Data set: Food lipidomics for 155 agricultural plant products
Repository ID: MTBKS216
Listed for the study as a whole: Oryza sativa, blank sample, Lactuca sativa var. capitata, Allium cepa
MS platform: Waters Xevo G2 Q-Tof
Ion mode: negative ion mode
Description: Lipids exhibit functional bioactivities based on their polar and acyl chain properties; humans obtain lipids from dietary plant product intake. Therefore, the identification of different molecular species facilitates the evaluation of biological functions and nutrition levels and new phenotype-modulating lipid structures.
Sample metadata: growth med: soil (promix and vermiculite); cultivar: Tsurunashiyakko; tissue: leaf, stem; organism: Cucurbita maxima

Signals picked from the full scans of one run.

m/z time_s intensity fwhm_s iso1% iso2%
160.844 41 6.0e2 5 - -
199.806 41 3.3e2 5 - -
184.948 41 2.3e2 4 - -
189.859 41 2.1e2 3 - -
102.936 41 2.0e2 4 - -
221.846 42 7.2e2 7 - -
219.850 42 6.0e2 3 - -
197.811 42 4.6e2 6 - -
206.970 42 4.6e2 3 - -
136.865 42 2.6e2 5 - -
341.043 42 4.4e2 1 - -
144.886 42 2.2e2 3 - -
609.153 42 2.1e2 2 - -
109.040 43 6.6e2 4 - -
322.715 43 4.4e2 2 - -
206.974 43 3.5e2 2 - -
320.719 43 3.2e2 2 - -
252.996 44 3.0e2 4 - -
144.880 44 3.7e2 3 - -
278.741 44 2.2e2 1 - -
182.923 44 5.2e2 4 - -
609.139 44 3.0e2 2 - -
256.950 44 2.1e2 2 - -
141.867 45 2.9e2 3 - -
341.052 45 2.6e2 4 - -
234.761 45 2.9e2 2 - -
306.935 45 2.3e2 2 - -
174.956 45 2.2e2 2 - -
160.840 46 3.6e2 2 - -
107.026 46 2.7e2 2 - -
210.954 46 5.9e2 2 - -
221.841 46 5.4e2 6 - -
144.882 46 4.4e2 4 - -
261.894 46 2.4e2 2 - -
199.809 46 6.2e2 2 - -
322.713 47 4.8e2 1 - -
102.949 47 2.7e2 2 - -
206.973 47 2.7e2 2 - -
609.158 48 2.8e2 2 - -
320.720 48 4.0e2 2 - -
324.714 48 2.8e2 3 - -
182.956 48 2.3e2 1 - -
141.872 48 1.9e2 2 - -
341.057 48 4.1e2 2 - -
134.866 49 7.0e2 4 - -
136.864 49 3.1e2 3 - -
278.735 49 2.3e2 2 - -
210.952 49 6.2e2 3 - -
144.878 49 2.0e2 2 - -
322.714 50 4.0e2 2 - -
229.879 50 2.3e2 3 - -
341.052 50 2.2e2 2 - -
127.867 50 2.0e2 3 - -
187.857 50 6.6e2 3 - -
142.885 50 2.3e2 3 - -
223.841 50 2.5e2 4 - -
219.845 51 7.0e2 4 - -
295.041 51 6.3e2 2 - -
210.958 51 4.7e2 2 - -
182.920 51 3.2e2 5 - -
256.952 51 2.5e2 4 - -
221.847 51 6.3e2 3 - -
320.719 51 2.3e2 2 - -
221.842 51 4.7e2 3 - -
143.863 51 3.7e2 2 - -
180.924 52 7.0e2 2 - -
206.970 52 3.9e2 2 - -
295.046 52 2.2e2 1 - -
189.858 52 2.3e2 3 - -
320.715 53 4.4e2 3 - -
143.866 53 2.2e2 4 - -
261.895 53 4.1e2 2 - -
299.001 53 2.4e2 1 - -
199.804 53 2.4e2 2 - -
322.712 53 2.3e2 3 - -
197.809 53 3.8e2 2 - -
669.440 53 3.6e2 2 - -
144.883 53 2.7e2 3 - -
210.952 54 5.9e2 3 - -
141.869 54 3.2e2 4 - -
142.881 54 3.0e2 3 - -
182.920 54 2.8e2 2 - -
195.813 54 6.3e2 3 - -
609.154 55 3.5e2 2 - -
261.887 55 2.3e2 2 - -
239.072 55 4.3e2 2 - -
144.879 56 3.8e2 3 - -
210.948 56 6.4e2 2 - -
341.058 56 4.3e2 2 - -
137.009 56 3.6e2 2 - -
299.001 56 2.9e2 2 - -
187.863 56 7.3e2 1 - -
322.716 56 4.5e2 3 - -
182.958 57 2.3e2 2 - -
106.040 57 2.0e2 2 - -
341.049 57 4.0e2 3 - -
265.146 58 4.7e2 4 - -
670.464 58 3.6e2 1 - -
669.451 58 3.4e2 2 - -
164.838 58 2.9e2 4 - -
303.938 58 2.2e2 1 - -
232.767 58 2.1e2 3 - -
210.947 59 7.0e2 2 - -
203.943 59 2.4e2 4 - -
187.864 59 3.4e2 1 - -
168.889 59 2.7e2 3 - -
324.713 59 2.2e2 2 - -
162.841 59 5.2e2 3 - -
143.864 59 2.3e2 2 - -
320.719 60 4.0e2 3 - -
134.865 60 6.3e2 3 - -
182.918 60 3.3e2 2 - -
124.051 60 2.1e2 3 - -
278.734 60 5.1e2 2 - -
261.893 60 3.9e2 4 - -
187.862 61 5.0e2 4 - -
206.972 61 3.0e2 2 - -
142.881 61 2.4e2 4 - -
182.924 62 3.8e2 4 - -
195.811 62 3.3e2 4 - -
182.835 63 7.5e2 3 - -
106.040 63 2.0e2 2 - -
141.865 63 3.3e2 3 - -
197.807 63 3.5e2 3 - -
199.806 63 3.4e2 2 - -
206.971 63 3.3e2 5 - -
136.859 64 3.8e2 1 - -
206.969 64 2.4e2 3 - -
277.178 64 2.1e2 1 - -
223.839 64 3.3e2 2 - -
137.008 64 3.0e2 4 - -
669.461 64 2.2e2 3 - -
670.455 64 2.0e2 2 - -
144.885 64 2.5e2 2 - -
295.045 64 2.1e2 3 - -
160.840 64 6.5e2 1 - -
174.955 64 4.5e2 2 - -
671.465 65 3.5e2 2 - -
182.953 65 2.2e2 2 - -
102.951 65 3.3e2 3 - -
210.949 66 4.1e2 2 - -
182.840 66 2.3e2 2 - -
182.956 66 2.2e2 2 - -
182.920 66 2.0e2 1 - -
197.809 66 6.7e2 3 - -
160.845 66 5.3e2 3 - -
257.823 67 2.7e2 2 - -
299.003 67 2.0e2 1 - -
671.456 67 2.2e2 2 - -
669.445 67 4.0e2 2 - -
341.054 67 3.7e2 3 - -
106.038 67 2.4e2 3 - -
252.995 68 3.0e2 3 - -
137.012 68 2.9e2 3 - -
256.960 68 2.5e2 1 - -
162.841 68 7.2e2 4 - -
324.724 68 7.8e2 2 - -
132.866 68 2.9e2 2 - -
141.869 68 2.2e2 2 - -
178.978 68 3.1e2 4 - -
221.841 69 7.2e2 10 - -
142.887 69 2.9e2 1 - -
136.864 69 2.5e2 1 - -
199.807 69 3.5e2 3 - -
164.840 69 2.2e2 3 - -
257.824 70 3.8e2 2 - -
180.922 70 3.1e2 3 - -
293.206 70 5.1e2 2 - -
189.857 70 3.0e2 3 - -
322.713 70 5.7e2 4 - -
180.925 70 3.3e2 14 - -
195.808 71 3.0e2 2 - -
263.882 71 2.3e2 2 - -
210.951 71 6.2e2 5 - -
206.977 71 3.6e2 3 - -
293.213 71 3.0e2 3 - -
136.860 71 2.4e2 2 - -
255.825 71 3.0e2 1 - -
160.842 71 6.2e2 4 - -
109.044 71 4.5e2 3 - -
182.924 71 3.6e2 1 - -
171.136 72 2.7e2 2 - -
184.916 72 1.9e2 2 - -
197.808 73 3.6e2 5 - -
164.836 73 3.5e2 2 - -
293.218 73 2.8e2 3 - -
206.973 74 4.3e2 2 - -
257.822 74 3.0e2 4 - -
142.883 74 2.7e2 2 - -
199.808 74 2.5e2 2 - -
143.864 74 2.1e2 2 - -
194.084 74 2.0e2 2 - -
721.365 74 3.8e2 3 - -
189.857 74 3.3e2 1 - -
106.043 74 3.0e2 2 - -
107.026 74 2.3e2 3 - -
305.938 74 2.2e2 1 - -
263.891 74 2.2e2 3 - -
144.881 75 2.7e2 2 - -
669.450 75 5.5e2 2 - -
